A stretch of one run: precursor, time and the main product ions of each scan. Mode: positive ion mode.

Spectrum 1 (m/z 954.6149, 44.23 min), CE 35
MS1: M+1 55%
335.3525|331
407.3796|413
497.3963|160
613.6884|178
619.2884|640
797.7037|178
814.8055|303
850.3699|187
894.3890|695
941.2710|999

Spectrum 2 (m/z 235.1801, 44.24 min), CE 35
86.0438|999
87.0788|51

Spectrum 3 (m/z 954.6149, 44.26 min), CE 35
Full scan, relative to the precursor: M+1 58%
276.1439|248
655.4017|206
671.8047|232
699.5261|314
825.1961|999
834.3171|323
846.9551|323
883.7310|414
894.3002|201
937.4419|197

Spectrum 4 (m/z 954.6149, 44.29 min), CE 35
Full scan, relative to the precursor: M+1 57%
301.2823|393
532.5249|313
593.8356|349
613.4138|113
671.6599|153
673.0655|95
711.4902|209
843.2193|716
894.2888|571
904.9905|999

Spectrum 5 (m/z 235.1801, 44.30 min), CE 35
86.0440|999
87.0878|54

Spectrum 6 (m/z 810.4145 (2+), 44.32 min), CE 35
666.0600|192
679.9783|671
722.5844|161
736.3322|999
736.9429|205
787.7723|196
1065.4268|105
1164.5168|304
1165.5847|81
1221.4459|160

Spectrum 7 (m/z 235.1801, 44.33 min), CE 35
86.0048|999
87.1290|51

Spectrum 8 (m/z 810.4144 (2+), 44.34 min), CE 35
665.9514|152
679.9072|535
722.5457|150
736.4453|999
787.8179|130
793.1910|65
1065.4558|91
1164.4993|257
1165.4801|59
1221.4961|120

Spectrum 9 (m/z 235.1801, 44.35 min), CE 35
86.0379|999
87.0917|47

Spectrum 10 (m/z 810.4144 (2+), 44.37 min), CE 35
666.0117|177
679.9614|647
722.4979|166
736.3428|999
736.9570|231
788.0257|216
793.2001|104
1065.3845|122
1164.4985|291
1221.4971|150

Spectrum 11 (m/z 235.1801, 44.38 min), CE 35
85.9986|999
87.0252|51

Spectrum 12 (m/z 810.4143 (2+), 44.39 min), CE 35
666.0254|152
679.8326|475
680.4673|94
722.3574|120
736.5247|999
787.7552|149
793.3127|117
1065.4456|117
1164.5476|254
1221.4781|124

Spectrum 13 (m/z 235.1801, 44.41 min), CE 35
86.0386|999
87.1247|47

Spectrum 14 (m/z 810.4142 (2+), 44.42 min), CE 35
665.9747|147
680.0087|476
722.3403|102
736.4584|999
787.7666|127
793.1106|89
801.6959|72
1065.4443|96
1164.4453|246
1221.4763|104

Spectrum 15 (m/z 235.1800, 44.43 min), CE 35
86.0519|999
87.0180|53

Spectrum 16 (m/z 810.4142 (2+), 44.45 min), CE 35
666.0117|190
679.8212|467
680.4987|84
722.3658|135
736.4548|999
788.0084|182
801.6699|82
1065.4512|103
1164.4530|271
1221.4954|113

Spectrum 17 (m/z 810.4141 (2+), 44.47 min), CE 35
665.9861|175
679.7860|490
680.4393|155
722.3323|133
736.3221|999
736.9608|182
788.0946|219
1065.4194|135
1164.4954|279
1221.4596|139

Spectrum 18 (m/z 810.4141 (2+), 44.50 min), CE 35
665.9943|201
679.9525|767
722.4196|123
736.2955|999
736.8998|336
787.8684|212
793.0989|129
1065.4661|170
1164.4921|366
1221.5175|161

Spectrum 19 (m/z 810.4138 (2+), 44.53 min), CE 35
665.9628|143
679.7878|487
680.4197|112
722.3703|125
735.9033|92
736.5152|999
787.9759|192
1065.4653|107
1164.4572|261
1221.4330|132

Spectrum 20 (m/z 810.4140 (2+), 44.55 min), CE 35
666.0092|162
679.7842|464
680.4422|154
722.4679|146
735.8472|86
736.5043|999
787.8060|149
1065.4948|102
1164.4612|276
1221.4634|138

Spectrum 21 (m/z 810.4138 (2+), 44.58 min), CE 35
665.9714|168
679.9373|653
722.4244|143
736.3112|999
736.9521|188
788.0202|180
793.1083|107
1065.3989|141
1164.4084|302
1221.5173|150

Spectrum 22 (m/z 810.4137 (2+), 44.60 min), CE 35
665.9660|146
679.7376|500
680.4262|127
722.5594|142
736.4678|999
787.9059|157
801.6450|72
1065.4373|93
1164.4730|235
1221.4346|125

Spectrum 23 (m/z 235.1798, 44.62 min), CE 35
86.0253|999
87.0845|49

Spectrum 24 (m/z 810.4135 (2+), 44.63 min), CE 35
665.8890|148
679.9371|665
722.3456|125
736.3204|999
736.9465|186
787.9405|185
793.3364|118
1065.4475|117
1164.4642|279
1221.4448|145

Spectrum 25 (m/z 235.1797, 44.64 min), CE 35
86.0212|999
87.0877|52

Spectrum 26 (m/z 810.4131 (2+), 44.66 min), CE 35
665.9587|170
679.9691|503
722.4907|148
735.8392|83
736.4867|999
787.8370|135
792.9617|69
1065.4125|128
1164.5024|295
1221.5276|131

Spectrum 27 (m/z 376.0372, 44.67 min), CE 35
307.9676|999
308.9695|68

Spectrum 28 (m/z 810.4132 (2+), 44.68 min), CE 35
665.9584|148
679.7453|406
680.4188|117
722.5418|140
736.4593|999
787.9021|138
1065.4802|97
1164.5061|199
1165.6333|64
1221.4890|117

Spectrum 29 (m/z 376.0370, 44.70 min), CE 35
307.9915|999
309.0331|67

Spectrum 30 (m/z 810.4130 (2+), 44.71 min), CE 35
665.8289|163
679.7468|529
680.4218|157
722.5630|171
736.3286|999
736.9545|195
787.8055|135
1065.4128|121
1164.5322|300
1221.5094|153

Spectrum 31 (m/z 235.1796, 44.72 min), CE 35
86.0613|999
87.0122|54

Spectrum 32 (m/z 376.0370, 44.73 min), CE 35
307.9288|999
308.9390|85

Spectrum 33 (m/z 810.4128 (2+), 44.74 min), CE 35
666.0410|172
679.9467|530
722.5861|122
736.4963|999
787.7926|132
793.3292|96
801.6761|74
1065.3167|92
1164.5565|249
1221.5549|100

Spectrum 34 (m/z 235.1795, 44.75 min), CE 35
86.0272|999
87.0769|49

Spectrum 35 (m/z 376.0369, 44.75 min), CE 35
307.9785|999
308.9245|69

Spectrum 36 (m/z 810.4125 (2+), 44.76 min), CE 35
665.9540|144
679.9317|516
722.5449|138
736.4441|999
787.9535|165
793.4365|70
1065.3984|118
1164.5283|248
1165.5496|67
1221.5326|109

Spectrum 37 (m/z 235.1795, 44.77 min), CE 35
86.0485|999
87.0943|56

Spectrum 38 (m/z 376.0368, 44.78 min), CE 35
307.9567|999
308.9732|67

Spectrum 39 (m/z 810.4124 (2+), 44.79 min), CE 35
665.9713|218
679.9113|712
722.5948|164
736.2850|999
736.9404|308
788.0497|190
793.2266|105
1065.3848|127
1164.5312|279
1221.4792|175

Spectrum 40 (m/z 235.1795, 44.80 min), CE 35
86.0269|999
87.1262|46

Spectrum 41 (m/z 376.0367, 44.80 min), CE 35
307.9524|999
308.9406|61

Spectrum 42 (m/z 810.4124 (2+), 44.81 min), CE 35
665.8611|141
679.8901|564
722.5291|138
736.4764|999
787.9306|180
793.3342|72
1065.4329|108
1164.4801|216
1165.6057|75
1221.5109|105

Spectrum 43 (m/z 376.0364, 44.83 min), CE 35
307.9560|999
308.9280|56

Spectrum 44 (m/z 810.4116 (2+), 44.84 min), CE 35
666.1191|210
679.8049|444
680.4877|440
722.6215|186
736.4576|999
737.0977|671
788.1154|178
1065.4700|129
1164.5183|303
1165.5743|155

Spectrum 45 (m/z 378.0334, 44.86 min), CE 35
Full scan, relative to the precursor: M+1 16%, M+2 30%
307.9875|125
309.1492|230
309.9951|999
310.9846|64

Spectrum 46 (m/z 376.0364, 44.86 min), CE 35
307.9852|999
308.9110|91

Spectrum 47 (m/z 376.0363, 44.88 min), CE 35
307.9668|999
308.9818|71

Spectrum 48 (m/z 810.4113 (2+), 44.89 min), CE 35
665.9916|146
679.7598|439
680.4315|135
722.4565|170
736.4432|999
787.8283|149
1065.5057|108
1164.4688|252
1165.4694|62
1221.5646|132

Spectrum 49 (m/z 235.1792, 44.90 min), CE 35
86.0462|999
87.0884|51

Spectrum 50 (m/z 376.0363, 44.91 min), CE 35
307.9863|999
308.9352|63

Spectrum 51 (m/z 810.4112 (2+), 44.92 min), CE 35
665.9602|175
679.9354|724
722.5724|195
736.3043|999
736.9697|217
788.0686|220
793.0482|107
1065.4026|113
1164.5037|300
1221.5321|135

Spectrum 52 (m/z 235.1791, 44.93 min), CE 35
86.0474|999
87.0342|53

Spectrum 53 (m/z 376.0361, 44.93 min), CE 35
307.9492|999
309.0144|71

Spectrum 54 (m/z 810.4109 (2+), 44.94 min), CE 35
665.8916|96
680.0807|586
722.4140|92
736.6430|999
737.4831|115
787.8599|100
788.5695|103
1164.5200|203
1165.5303|119
1221.4653|103

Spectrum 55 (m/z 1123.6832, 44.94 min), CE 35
509.3887|27
843.4548|335
845.3938|327
863.5610|22
898.6002|21
994.6079|83
1037.5574|44
1065.6345|999
1095.7446|34
1105.6005|250

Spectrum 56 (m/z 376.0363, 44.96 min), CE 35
307.9899|999
309.0883|63

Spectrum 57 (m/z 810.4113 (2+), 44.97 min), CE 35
666.1506|228
680.1196|802
722.3809|173
736.3209|999
737.0792|779
787.9104|165
788.7094|133
1065.4756|140
1164.4722|289
1165.5149|168

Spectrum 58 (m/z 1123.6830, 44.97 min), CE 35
509.2679|30
843.4611|447
845.3990|415
863.6079|32
898.5364|26
994.5435|61
1037.5918|41
1065.6133|999
1095.6256|33
1105.6626|242

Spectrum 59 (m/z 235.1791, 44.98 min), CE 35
86.0875|999
87.1133|46

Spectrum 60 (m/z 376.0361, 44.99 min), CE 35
307.9585|999
309.0543|76

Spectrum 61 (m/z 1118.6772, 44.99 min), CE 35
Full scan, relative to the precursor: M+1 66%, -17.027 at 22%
335.2573|22
337.3929|25
505.1588|12
523.7431|14
531.4902|11
597.4495|172
615.4467|999
741.3051|18
759.3374|77
777.0815|18

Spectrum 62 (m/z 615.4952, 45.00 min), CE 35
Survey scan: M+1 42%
335.2198|106
337.3313|86
503.3091|87
505.5225|142
517.4395|91
523.5224|351
531.4000|79
541.4609|214
596.6234|225
597.4662|999

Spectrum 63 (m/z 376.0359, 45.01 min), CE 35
307.9531|999
308.9430|63

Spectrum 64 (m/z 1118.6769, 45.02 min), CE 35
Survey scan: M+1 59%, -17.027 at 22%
335.2595|19
337.2969|20
505.3831|13
523.4283|14
541.4285|12
597.4495|173
615.4064|999
741.3584|17
759.3896|67
776.9835|15

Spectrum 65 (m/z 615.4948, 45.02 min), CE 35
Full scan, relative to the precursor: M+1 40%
503.3715|102
505.4468|135
517.3560|82
522.5817|78
523.4793|308
531.4810|109
541.5052|182
559.4136|81
596.6689|173
597.5003|999

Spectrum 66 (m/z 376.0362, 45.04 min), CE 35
307.9412|999
309.0044|72

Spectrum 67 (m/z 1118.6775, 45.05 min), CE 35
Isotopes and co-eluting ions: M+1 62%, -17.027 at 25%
335.2501|16
337.3007|21
503.5715|11
523.6001|18
541.5801|13
597.4011|155
615.4171|999
741.4261|21
759.3744|71
777.1675|21

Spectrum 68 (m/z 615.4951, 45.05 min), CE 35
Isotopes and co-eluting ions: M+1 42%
335.3250|96
337.3293|144
505.5067|160
517.5028|115
522.9249|145
523.6348|302
531.4782|93
541.5843|258
596.9440|465
597.6287|999

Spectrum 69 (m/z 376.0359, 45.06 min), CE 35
307.9705|999
308.9334|60

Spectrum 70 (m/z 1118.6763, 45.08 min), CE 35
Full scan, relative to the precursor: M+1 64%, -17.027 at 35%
551.7207|335
760.6022|197
793.8704|288
861.3077|695
941.8771|256
1020.4548|257
1049.0271|472
1072.1866|428
1086.5692|999
1095.5530|382

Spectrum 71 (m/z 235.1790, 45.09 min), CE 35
86.0389|999
87.0551|57

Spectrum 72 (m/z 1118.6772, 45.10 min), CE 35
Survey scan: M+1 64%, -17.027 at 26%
335.3665|20
337.2591|22
505.5009|14
523.6127|24
541.5003|15
597.5399|159
615.3601|999
759.3265|78

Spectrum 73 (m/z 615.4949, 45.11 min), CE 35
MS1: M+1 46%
337.2925|72
491.3527|73
503.4642|93
505.5784|110
517.5351|91
523.5540|365
531.5005|112
541.4811|222
596.7352|178
597.4937|999

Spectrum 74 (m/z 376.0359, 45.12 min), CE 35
307.9673|999
308.9384|46

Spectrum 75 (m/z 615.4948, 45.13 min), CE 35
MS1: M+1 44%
337.2679|130
505.4708|128
521.3979|118
523.5016|253
531.3658|145
541.4547|166
595.4312|282
596.6354|189
597.5062|999
598.4821|271

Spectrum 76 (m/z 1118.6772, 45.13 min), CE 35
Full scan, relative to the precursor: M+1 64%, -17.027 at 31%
443.4709|301
465.2503|634
615.5876|292
661.5175|815
784.4006|428
842.4635|405
875.6073|340
1027.9561|807
1050.4858|673
1109.1906|999

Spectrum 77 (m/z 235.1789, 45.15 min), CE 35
86.0318|999
87.0945|47

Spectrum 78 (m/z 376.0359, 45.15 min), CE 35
307.9821|999
309.0230|88

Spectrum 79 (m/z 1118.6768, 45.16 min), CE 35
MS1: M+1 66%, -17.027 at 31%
607.5729|244
663.4217|278
727.5950|397
798.7344|286
811.2816|283
962.5710|201
1002.7986|155
1086.8635|234
1100.7133|999
1101.6125|179

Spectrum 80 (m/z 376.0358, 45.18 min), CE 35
307.9469|999
308.9420|80

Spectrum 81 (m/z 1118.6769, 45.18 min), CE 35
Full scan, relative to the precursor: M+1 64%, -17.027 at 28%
337.3111|25
463.2554|10
523.5146|16
541.5130|14
597.5566|159
615.4935|999
723.4854|10
741.4857|13
759.2926|75
776.9257|26

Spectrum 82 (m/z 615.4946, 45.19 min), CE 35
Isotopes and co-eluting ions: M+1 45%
337.2592|152
489.2701|112
503.3660|129
521.4776|129
523.4407|242
541.5184|168
595.4885|238
596.6577|155
597.4476|999
598.4630|286

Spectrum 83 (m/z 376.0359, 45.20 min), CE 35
307.9239|999
308.9571|88

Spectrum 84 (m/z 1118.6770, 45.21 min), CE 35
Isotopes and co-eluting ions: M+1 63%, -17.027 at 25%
335.2914|14
337.4038|16
505.5014|15
597.4479|186
615.4523|999
741.3212|17
759.3061|74
776.9001|22

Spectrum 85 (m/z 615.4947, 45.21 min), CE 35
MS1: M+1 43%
335.1083|130
503.4106|148
505.4833|139
521.2997|160
523.4794|333
541.5322|270
595.5019|287
596.7975|289
597.5371|999
598.5468|325

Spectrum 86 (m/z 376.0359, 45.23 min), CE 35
307.9704|999
308.9406|65

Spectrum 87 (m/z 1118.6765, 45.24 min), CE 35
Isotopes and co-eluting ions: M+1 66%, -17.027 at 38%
421.2831|828
713.8268|903
807.1875|812
809.7820|999
822.5995|784
876.3961|755
1009.6685|697
1048.9503|879
1072.6125|728
1081.2653|729

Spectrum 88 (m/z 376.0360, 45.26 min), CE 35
308.0008|999
308.9997|66

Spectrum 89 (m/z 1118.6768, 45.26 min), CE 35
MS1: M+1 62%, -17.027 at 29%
335.3844|18
337.3469|14
503.3268|12
505.4333|13
523.3024|21
541.4314|10
597.5543|151
615.4063|999
759.2635|77
777.4533|11

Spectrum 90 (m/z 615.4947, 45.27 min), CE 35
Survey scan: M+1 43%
337.3094|227
503.4145|187
505.4933|188
521.4218|172
523.5656|340
541.5081|261
595.4471|362
596.9665|712
597.6200|999
598.6240|359

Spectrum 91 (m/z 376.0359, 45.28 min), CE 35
307.9732|999
308.9397|82

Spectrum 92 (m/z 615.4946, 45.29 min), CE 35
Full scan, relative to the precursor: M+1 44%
503.3668|153
521.4630|154
523.5067|316
524.5070|155
531.3130|140
541.5001|223
595.4110|315
596.8179|273
597.5327|999
598.4578|404

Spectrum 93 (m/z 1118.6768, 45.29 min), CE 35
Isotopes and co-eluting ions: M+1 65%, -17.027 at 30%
335.3998|17
486.8544|12
505.4226|19
523.4894|18
541.5429|13
597.4961|159
615.4250|999
741.3187|16
759.2994|76
777.0305|19

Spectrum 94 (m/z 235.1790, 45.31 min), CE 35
86.0387|999
87.0630|54

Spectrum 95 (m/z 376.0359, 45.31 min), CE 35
307.9536|999
308.9466|58

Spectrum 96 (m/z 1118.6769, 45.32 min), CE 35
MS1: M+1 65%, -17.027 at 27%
335.2505|15
337.3143|26
523.3889|14
541.6149|13
597.5332|159
614.8681|65
615.5458|999
723.4283|13
759.3333|66
776.8389|13

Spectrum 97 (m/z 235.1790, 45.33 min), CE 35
86.0597|999
87.0840|50

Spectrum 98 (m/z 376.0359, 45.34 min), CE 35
307.9838|999
308.9804|51

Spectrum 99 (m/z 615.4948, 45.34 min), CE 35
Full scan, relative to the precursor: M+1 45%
335.2761|138
337.3083|159
503.4492|158
505.4114|174
523.5192|300
541.5216|260
595.3776|258
596.8949|424
597.5554|999
598.4660|386

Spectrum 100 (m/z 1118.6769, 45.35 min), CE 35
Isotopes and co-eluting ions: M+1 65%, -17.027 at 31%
327.3460|262
448.0908|314
485.1128|147
615.6302|231
699.3403|193
831.6335|593
1077.3810|850
1086.6554|453
1087.3212|999
1100.4929|346

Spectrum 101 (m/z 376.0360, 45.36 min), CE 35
307.9611|999
308.9504|105

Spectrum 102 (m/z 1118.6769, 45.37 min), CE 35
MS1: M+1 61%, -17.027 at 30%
384.2617|611
533.4552|584
567.3388|999
709.6465|535
780.3494|656
808.4388|894
858.3818|535
917.7222|583
954.1970|964
1071.5437|573

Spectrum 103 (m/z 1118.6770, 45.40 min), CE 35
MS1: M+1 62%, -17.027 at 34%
571.6381|781
663.5582|407
721.1572|666
775.9045|983
787.8163|411
821.3149|423
874.2732|449
883.9199|852
1008.4554|634
1068.3469|999

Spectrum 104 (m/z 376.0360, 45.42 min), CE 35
307.9240|999
309.0468|62

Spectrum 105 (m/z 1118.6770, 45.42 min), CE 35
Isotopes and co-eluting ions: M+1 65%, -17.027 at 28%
335.2246|15
505.5545|18
523.5474|19
541.5526|13
545.3699|11
597.4121|162
615.4202|999
723.3298|11
759.2458|82
777.3049|20

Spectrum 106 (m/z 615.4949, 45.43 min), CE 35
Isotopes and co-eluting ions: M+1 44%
337.2272|98
339.2966|76
489.4159|72
503.5301|72
505.5289|112
517.3890|70
523.5194|310
531.3705|98
541.4561|217
597.3762|999

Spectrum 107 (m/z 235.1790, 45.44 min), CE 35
86.0547|999
87.1416|53

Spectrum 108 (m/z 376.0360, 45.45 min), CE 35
307.9962|999
309.0179|66

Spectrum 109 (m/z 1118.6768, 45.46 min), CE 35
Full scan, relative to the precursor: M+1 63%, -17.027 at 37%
486.3843|464
667.3311|683
788.3505|631
967.4774|999
969.5419|453
982.4849|914
1041.8101|455
1082.5980|946
1100.2561|404
1100.8975|517

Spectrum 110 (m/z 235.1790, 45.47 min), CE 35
86.0419|999
87.0476|60

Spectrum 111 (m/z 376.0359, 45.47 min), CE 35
307.9754|999
308.9478|70

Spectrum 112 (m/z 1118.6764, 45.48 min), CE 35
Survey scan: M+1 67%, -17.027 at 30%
335.3746|18
337.3885|30
505.3835|15
523.5020|11
541.5831|10
597.4037|167
615.4486|999
741.1957|20
759.2522|65

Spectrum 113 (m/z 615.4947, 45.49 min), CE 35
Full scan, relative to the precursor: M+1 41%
337.1341|97
503.3139|95
505.4326|150
517.4656|80
522.9704|119
523.6037|267
531.5002|100
541.5683|201
596.8327|248
597.5378|999

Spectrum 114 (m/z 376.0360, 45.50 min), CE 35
307.9822|999
308.9676|88

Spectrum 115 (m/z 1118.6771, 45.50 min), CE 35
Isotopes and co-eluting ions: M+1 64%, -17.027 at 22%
335.3924|20
337.2939|19
505.3720|14
523.5271|25
597.5480|158
615.4789|999
758.6784|16
759.3718|71
776.3397|11
777.2626|13

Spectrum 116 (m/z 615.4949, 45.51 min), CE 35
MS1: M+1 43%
335.2642|62
337.3404|91
503.3315|80
505.4446|122
517.4000|62
523.4745|295
531.3950|79
541.4709|127
559.5782|61
597.3703|999

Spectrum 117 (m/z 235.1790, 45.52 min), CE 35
86.0554|999
87.1282|56

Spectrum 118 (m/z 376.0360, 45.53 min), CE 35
307.9824|999
308.9152|59

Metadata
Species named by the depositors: Cucurbita maxima
MS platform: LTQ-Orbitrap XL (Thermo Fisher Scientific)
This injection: tissue: fruit; organism: Cucurbita maxima; isolate: KDRI2022_SE67_CM0001; treatment: boiled
Dataset: LC-MS analysis of boiled squash
